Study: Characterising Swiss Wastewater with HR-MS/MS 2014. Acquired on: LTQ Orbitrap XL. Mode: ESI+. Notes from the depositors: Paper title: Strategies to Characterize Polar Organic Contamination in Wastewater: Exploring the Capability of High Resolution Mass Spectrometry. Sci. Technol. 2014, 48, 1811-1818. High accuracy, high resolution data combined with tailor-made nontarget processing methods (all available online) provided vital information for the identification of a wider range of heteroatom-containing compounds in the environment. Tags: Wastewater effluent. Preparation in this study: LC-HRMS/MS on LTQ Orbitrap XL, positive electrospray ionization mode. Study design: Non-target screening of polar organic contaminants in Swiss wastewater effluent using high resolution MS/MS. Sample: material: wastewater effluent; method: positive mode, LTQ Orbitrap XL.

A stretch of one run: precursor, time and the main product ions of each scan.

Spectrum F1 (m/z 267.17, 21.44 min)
98.9577:21 141.8137:14 152.9890:17 155.0057:32 189.0677:18 207.0659:29 208.9357:20 210.9832:100 221.0495:58 230.8941:17 235.0932:52 238.9945:16 248.9454:98 250.0271:16

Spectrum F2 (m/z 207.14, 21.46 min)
71.9091:7 72.9574:12 88.8880:53 129.0428:8 130.9014:28 132.9249:70 135.0556:8 144.9542:45 150.9086:100 160.9954:8 164.9745:11 174.8518:69 179.0069:13 188.8923:61

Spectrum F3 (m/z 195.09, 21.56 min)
81.1159:6 88.9699:25 106.9277:9 109.9410:6 124.9868:7 132.9815:41 134.9234:22 135.9505:19 137.9578:100 138.8399:6 148.8385:30 150.9680:11 159.0372:10 176.9136:81

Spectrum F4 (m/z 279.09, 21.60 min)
148.8875:62 200.8789:55 204.2270:4 204.8454:100 218.9178:3 222.9707:5 232.8569:8 237.1113:2 246.9287:38 250.9456:2 261.1035:11

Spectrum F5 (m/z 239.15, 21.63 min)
88.9174:18 90.9372:25 126.0382:11 132.9437:45 176.9196:12 178.9449:24 182.0408:57 193.1070:30 195.0402:27 202.8413:24 206.7780:100 208.9643:11 210.9874:15 220.9824:81

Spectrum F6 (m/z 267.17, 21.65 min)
154.9342:13 183.0793:5 189.0914:5 193.0929:5 203.0751:9 207.1007:17 208.9741:9 211.0108:31 220.8907:23 222.9989:12 225.1766:6 235.0565:54 239.1015:10 249.0097:100

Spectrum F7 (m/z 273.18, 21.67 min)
122.8659:5 161.0361:5 166.8289:4 180.9982:4 198.9608:4 204.8396:46 212.9454:5 214.9596:20 227.0906:24 229.1579:4 240.9902:56 245.0961:8 255.1187:100 258.0020:3

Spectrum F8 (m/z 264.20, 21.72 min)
172.8818:3 177.0340:4 179.0792:7 189.0313:3 190.9725:9 201.7868:3 219.0315:63 221.1166:4 222.0703:36 231.8912:100 234.1924:4 246.0303:53 247.1142:29 249.7375:27

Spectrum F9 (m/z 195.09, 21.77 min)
88.9208:27 106.9942:6 120.9749:8 133.0155:17 134.9470:6 137.9626:89 139.0057:7 148.8290:8 150.9546:6 152.1145:7 152.9137:5 165.0721:4 167.0896:20 177.0049:100

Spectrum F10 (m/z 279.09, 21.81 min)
148.8902:64 191.0872:1 200.8939:59 204.7894:100 209.9384:1 210.8232:2 220.9262:2 222.8369:5 233.0125:8 243.0210:2 246.8910:34 249.2928:2 251.0961:2 261.0807:10

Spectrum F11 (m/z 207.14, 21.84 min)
72.9591:12 88.8672:32 130.9570:32 132.9578:64 136.9785:6 145.0093:36 150.9111:100 161.0850:10 162.9120:7 164.9599:8 174.8428:67 178.8907:18 189.0021:38 192.0042:8

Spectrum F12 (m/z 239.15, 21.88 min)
88.9431:22 90.8999:13 132.9443:36 151.1914:13 170.9955:15 177.1254:15 181.9447:20 195.0194:37 196.9225:15 203.0306:16 206.9881:71 209.0143:24 221.0799:100 221.7958:12

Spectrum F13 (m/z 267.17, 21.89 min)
132.9995:12 189.0650:15 190.0746:24 194.8613:6 207.0258:13 208.0149:6 209.0555:14 210.9020:60 220.9842:28 231.1360:6 235.0484:38 248.9290:100 250.0625:8 250.8194:7

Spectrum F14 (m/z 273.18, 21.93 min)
152.9522:6 173.9351:4 183.1505:5 186.8731:5 198.9776:5 204.9562:57 212.9024:6 214.9257:3 227.0791:18 229.0467:6 237.1150:5 240.9063:17 244.8696:5 255.1014:100

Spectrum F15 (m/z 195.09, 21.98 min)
71.0043:6 88.9798:24 109.9978:9 120.8846:10 130.8607:16 132.8909:12 135.0190:6 137.9084:86 148.9172:34 152.9386:15 158.9648:6 177.0151:100 177.9353:10 180.8026:7

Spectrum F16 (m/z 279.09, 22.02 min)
148.8683:60 200.9395:39 202.9850:2 204.7610:100 210.8156:2 220.8831:2 223.1011:5 232.9449:7 237.2555:1 247.0193:28 249.1373:1 261.0421:7 273.3203:1

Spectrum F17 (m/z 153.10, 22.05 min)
69.0066:12 70.9167:3 81.0875:18 95.0084:43 98.9167:4 107.0783:13 108.0053:21 109.0558:11 111.0037:9 125.0699:42 135.0179:100 136.0316:8 138.9555:17

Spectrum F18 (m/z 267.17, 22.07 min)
98.8630:13 152.8098:11 154.9416:19 187.1417:6 207.1299:12 209.0017:24 210.9912:66 220.9910:22 224.9960:8 231.0523:9 234.9573:93 237.1475:6 238.9075:5 248.9930:100

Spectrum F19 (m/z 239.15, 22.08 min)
77.9373:12 91.0223:21 132.9259:55 143.0961:11 171.1190:16 175.0913:10 177.0548:15 179.1846:29 182.1465:24 193.0470:27 195.0582:36 203.0576:23 207.0723:68 220.9697:100

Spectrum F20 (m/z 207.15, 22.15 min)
72.9802:8 88.8910:31 116.8729:11 118.9963:9 129.1699:12 130.8819:33 132.8733:63 135.0558:7 144.9858:51 148.8823:7 150.9623:100 161.0458:12 188.9597:51 192.8434:6

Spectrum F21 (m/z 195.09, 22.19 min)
80.9480:7 89.0278:22 96.9499:4 107.0061:5 118.9022:3 120.9517:8 130.8850:12 133.1125:32 135.8584:12 137.9852:100 150.9780:5 153.0339:9 166.8368:5 177.0249:80

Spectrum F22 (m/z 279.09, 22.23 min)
80.9073:2 148.8423:100 189.1171:2 200.9127:53 210.8143:3 216.8951:2 220.8942:2 222.9431:4 232.9101:10 237.2594:3 246.9205:41 261.0633:11

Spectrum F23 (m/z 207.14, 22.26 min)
88.9374:36 101.0688:8 128.9626:6 130.9662:26 132.9068:59 134.9481:7 144.9498:31 146.9198:6 148.9540:10 150.9741:100 160.9984:9 174.8671:49 179.0618:6 188.9249:32

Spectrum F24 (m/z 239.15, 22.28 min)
77.9087:6 109.0080:9 132.9779:48 159.0416:10 161.0435:11 165.0322:11 179.0864:8 182.0634:63 182.8562:8 195.0915:29 196.9808:7 203.0596:8 207.0657:100 220.9769:90

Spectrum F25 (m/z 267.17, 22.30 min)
98.8706:13 154.9438:13 165.0513:9 185.1752:11 193.0707:8 208.9524:12 210.9041:55 221.0420:36 225.0224:11 231.2390:13 235.0305:37 239.0359:23 249.0190:100 250.0028:10

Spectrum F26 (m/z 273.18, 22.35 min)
183.0639:10 199.0756:13 203.1186:8 204.9114:80 217.0706:15 227.0648:40 228.1734:16 228.9849:8 236.9799:6 240.8642:47 242.9907:6 245.2528:10 255.0187:100 256.2221:7

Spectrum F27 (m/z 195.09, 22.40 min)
88.9904:25 96.9653:11 125.0386:8 132.9886:13 134.8604:12 136.9487:13 137.9877:95 138.9625:10 148.8311:28 151.0560:16 152.8049:9 162.0540:11 167.0096:9 177.0273:100

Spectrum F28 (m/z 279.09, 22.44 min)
148.8309:80 192.9030:1 200.8962:52 203.7954:4 204.8245:100 210.9994:1 216.7638:1 218.9639:2 222.8785:10 230.9180:1 232.9907:9 246.9989:28 250.9051:2 261.1188:7

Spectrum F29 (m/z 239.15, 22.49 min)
90.9409:16 122.9891:10 132.8760:40 139.0742:17 151.0532:14 171.1926:10 177.0104:11 182.0558:43 193.0163:16 195.0393:37 203.0083:8 206.9600:69 209.0261:19 221.0564:100

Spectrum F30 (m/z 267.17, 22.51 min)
98.8835:26 154.9118:58 163.1678:11 190.1307:9 190.9770:30 196.9634:13 206.8445:20 208.8669:22 211.0652:60 220.9827:63 231.0622:28 234.9469:78 249.0407:100 250.0604:26
